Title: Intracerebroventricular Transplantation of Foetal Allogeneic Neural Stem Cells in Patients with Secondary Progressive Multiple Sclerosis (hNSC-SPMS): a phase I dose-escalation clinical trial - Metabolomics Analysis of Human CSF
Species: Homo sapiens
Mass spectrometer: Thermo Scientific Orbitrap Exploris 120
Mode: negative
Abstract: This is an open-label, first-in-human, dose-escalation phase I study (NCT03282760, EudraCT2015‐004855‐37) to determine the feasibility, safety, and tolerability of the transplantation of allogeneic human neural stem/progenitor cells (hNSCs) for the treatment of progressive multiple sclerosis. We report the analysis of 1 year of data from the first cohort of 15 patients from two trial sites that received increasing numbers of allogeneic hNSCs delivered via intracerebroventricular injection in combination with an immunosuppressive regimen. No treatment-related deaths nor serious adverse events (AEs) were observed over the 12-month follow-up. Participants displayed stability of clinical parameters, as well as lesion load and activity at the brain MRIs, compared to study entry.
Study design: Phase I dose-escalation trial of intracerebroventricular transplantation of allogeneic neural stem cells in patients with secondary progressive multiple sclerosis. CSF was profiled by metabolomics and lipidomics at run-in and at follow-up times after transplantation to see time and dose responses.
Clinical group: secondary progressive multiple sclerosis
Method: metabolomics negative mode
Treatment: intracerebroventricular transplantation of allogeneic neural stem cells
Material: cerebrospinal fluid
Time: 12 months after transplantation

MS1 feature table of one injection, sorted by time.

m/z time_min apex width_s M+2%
94.9251 3.32 2.4e5 4 -
167.8367 3.32 2.3e5 5 -
214.8593 3.32 8.9e4 5 -
795.1473 3.32 7.2e5 3 -
669.1208 3.32 7.2e5 4 -
685.1157 3.32 4.0e5 2 -
433.0665 3.32 3.3e5 2 -
99.9257 3.32 2.7e5 19 -
667.1413 3.32 2.5e5 2 -
118.9696 3.32 1.2e5 2 -
581.1405 3.32 9.6e5 2 29
578.1037 3.32 3.1e5 1 -
449.0779 3.33 1.2e6 2 -
301.0058 3.33 5.9e5 2 -
519.1034 3.33 5.5e5 1 -
523.0622 3.33 5.3e5 1 -
527.0880 3.33 4.0e5 1 -
491.0905 3.33 3.2e5 2 -
174.8871 3.33 2.1e5 12 -
228.9660 3.33 1.2e5 1 -
625.1662 3.33 1.1e5 1 -
365.2647 3.33 1.3e6 2 -
463.0957 3.33 4.0e5 2 -
161.9137 3.33 1.8e5 5 -
595.1022 3.34 1.0e6 2 42
375.2935 3.34 7.0e5 2 -
658.0975 3.34 3.9e5 1 -
136.8632 3.34 2.7e5 2 -
256.8463 3.34 2.0e5 2 -
879.0857 3.34 1.6e5 1 63
423.0744 3.34 1.5e5 2 -
146.0347 3.34 7.4e4 19 -
824.1453 3.34 6.3e5 2 39
368.2654 3.34 1.0e5 2 -
269.2487 3.35 3.9e5 5 -
169.8338 3.35 1.5e5 3 -
172.9579 3.35 1.5e5 1 -
78.9189 3.35 4.7e5 19 -
627.5571 3.35 3.1e5 1 -
533.3519 3.35 2.6e5 3 -
477.2890 3.35 2.5e5 3 -
588.3411 3.35 2.0e5 2 -
731.0663 3.35 1.3e5 2 -
569.3285 3.35 1.3e5 2 -
159.9425 3.35 1.2e5 5 -
149.0608 3.35 1.1e5 4 -
535.4026 3.35 1.1e5 4 -
441.2630 3.35 1.0e5 2 -
103.0037 3.35 9.7e4 5 -
163.0401 3.35 8.6e4 4 -
701.5943 3.36 2.4e5 7 -
873.6496 3.36 1.6e5 2 -
93.0206 3.36 1.5e5 2 -
180.0336 3.36 1.3e5 6 -
590.3392 3.36 1.2e5 3 -
535.4129 3.36 1.2e5 2 -
253.2174 3.36 1.1e5 4 -
366.2219 3.36 8.7e4 2 -
611.3290 3.36 8.4e4 4 -
400.3069 3.36 1.5e6 2 -
831.6932 3.36 1.0e5 2 -
639.5570 3.36 9.8e4 2 -
420.2961 3.36 9.6e4 2 -
126.9647 3.36 6.9e5 53 -
613.5413 3.36 3.7e5 3 -
473.3851 3.36 3.1e5 3 -
641.5728 3.36 2.8e5 3 -
617.4824 3.36 2.0e5 2 -
729.5529 3.36 1.4e5 2 -
281.2487 3.36 1.2e5 3 -
677.4487 3.36 8.6e4 3 -
561.3648 3.36 7.5e4 2 -
283.2642 3.37 1.0e6 2 -
683.5830 3.37 2.2e5 1 -
583.1013 3.37 1.6e5 4 -
401.3102 3.37 3.5e5 2 -
396.2854 3.37 1.7e5 2 -
611.5254 3.37 8.3e4 2 -
874.6519 3.37 7.7e4 2 -
121.0295 3.37 7.1e4 4 -
236.0962 3.38 1.7e5 15 -
567.0884 3.38 7.1e4 4 -
371.0657 3.38 3.2e5 2 -
618.4850 3.38 1.1e5 3 -
441.2630 3.38 1.1e5 2 -
611.3837 3.38 9.5e4 4 -
821.1166 3.39 7.7e5 2 56
587.3393 3.39 5.5e5 2 -
443.2420 3.39 3.9e5 2 46
677.5496 3.39 3.5e5 4 51
822.1659 3.39 3.4e5 1 50
589.3357 3.39 2.4e5 2 -
536.3808 3.39 2.0e5 2 -
569.3287 3.39 1.7e5 2 -
884.1124 3.39 1.4e5 2 67
650.1255 3.39 8.4e4 3 -
241.0390 3.39 8.3e4 2 -
732.0669 3.39 8.1e4 3 -
835.1326 3.39 7.9e4 4 -
878.1066 3.39 7.1e4 2 -
733.0646 3.39 7.1e4 3 -
795.1473 3.39 1.3e6 1 87
836.1872 3.39 6.6e5 6 20
581.1040 3.39 5.9e5 4 -
857.0929 3.39 5.7e5 1 99
815.1788 3.39 3.9e5 6 60
99.9257 3.39 2.1e5 5 -
312.1721 3.39 1.9e5 2 -
340.2033 3.39 1.6e5 5 -
631.0784 3.39 1.0e5 1 -
735.1440 3.39 7.1e4 2 68
143.9915 3.39 6.8e4 2 -
377.2903 3.39 6.6e4 2 -
669.2984 3.40 1.2e5 2 -
671.1178 3.40 8.0e4 2 -
365.2465 3.40 3.1e5 17 -
166.9937 3.40 1.5e5 2 -
612.1337 3.40 8.5e4 5 -
723.1443 3.41 4.5e5 4 -
93.0206 3.41 1.3e5 4 -
748.1897 3.41 1.1e5 4 -
655.0860 3.41 8.0e4 2 -
298.1566 3.41 7.6e4 2 -
575.1064 3.41 8.5e4 3 -
818.1780 3.41 1.1e5 6 -
729.1780 3.42 4.2e5 4 42
724.1436 3.42 2.0e5 5 -
901.1818 3.42 1.0e5 5 -
874.1615 3.42 1.1e6 6 17
78.9189 3.42 4.5e5 2 -
955.1225 3.42 1.2e5 7 -
951.1250 3.43 4.2e5 5 72
269.2486 3.43 3.5e5 2 -
749.1338 3.43 2.6e5 5 -
123.9021 3.44 4.9e5 33 -
810.1316 3.44 2.9e5 3 -
748.1350 3.45 8.2e5 6 -
862.0748 3.45 2.8e5 3 -
653.0879 3.45 1.4e5 4 59
160.9374 3.45 1.0e5 2 -
739.1207 3.45 7.9e4 2 -
738.1230 3.45 7.4e4 2 -
78.9189 3.45 4.8e5 7 -
811.1311 3.45 1.1e5 3 -
825.1423 3.45 1.1e5 4 65
737.1231 3.45 9.5e4 4 -
803.1062 3.46 8.8e5 3 43
519.1036 3.46 8.5e5 1 21
579.1248 3.46 5.9e5 1 22
861.0739 3.46 4.2e5 3 -
859.0912 3.46 3.8e5 1 -
857.0929 3.46 3.3e5 1 -
447.0640 3.46 2.5e5 2 -
821.1161 3.46 2.5e5 2 76
555.0803 3.46 2.3e5 1 54
954.1235 3.46 2.0e5 7 -
201.9061 3.46 1.8e5 12 -
731.0670 3.46 1.3e5 3 48
611.0969 3.46 1.1e5 4 -
277.1843 3.46 9.0e4 13 -
565.1089 3.46 8.5e4 2 -
707.0945 3.46 7.6e4 2 -
804.1603 3.46 6.6e4 6 -
929.1328 3.46 9.9e5 7 105
863.0731 3.46 2.6e5 3 27
475.1317 3.46 2.2e5 1 -
403.0921 3.46 1.7e5 2 -
871.1105 3.46 1.7e5 2 106
958.1505 3.46 1.6e5 2 -
535.1530 3.46 1.1e5 2 -
653.0709 3.46 1.0e5 2 -
257.8465 3.46 6.8e4 16 -
136.8632 3.47 2.9e5 8 -
705.0975 3.47 7.3e4 2 -
807.1013 3.47 7.2e4 4 -
795.1468 3.48 6.4e5 2 86
822.1662 3.48 2.0e5 2 66
241.0389 3.48 7.0e4 4 -
877.1062 3.48 6.8e4 2 -
668.1413 3.49 1.6e5 5 -
596.1023 3.49 1.1e5 5 -
368.2655 3.49 2.2e5 11 -
119.9470 3.49 1.6e5 15 -
667.1413 3.50 2.2e5 6 -
295.2643 3.50 1.1e5 2 -
536.3808 3.50 1.1e5 8 -
793.1680 3.50 2.2e5 5 56
299.0264 3.50 2.6e5 5 -
190.8847 3.50 8.6e4 3 -
781.0945 3.50 8.4e4 2 -
783.0913 3.50 6.6e4 4 -
669.1395 3.51 1.2e5 4 -
163.0400 3.51 7.5e4 2 -
595.1017 3.51 2.4e5 4 -
367.2434 3.51 1.1e5 17 -
161.9136 3.52 1.9e5 11 -
956.1512 3.52 2.3e5 4 -
705.0975 3.53 8.4e4 2 -
126.9050 3.53 5.1e5 2 -
373.0452 3.53 2.6e5 2 16
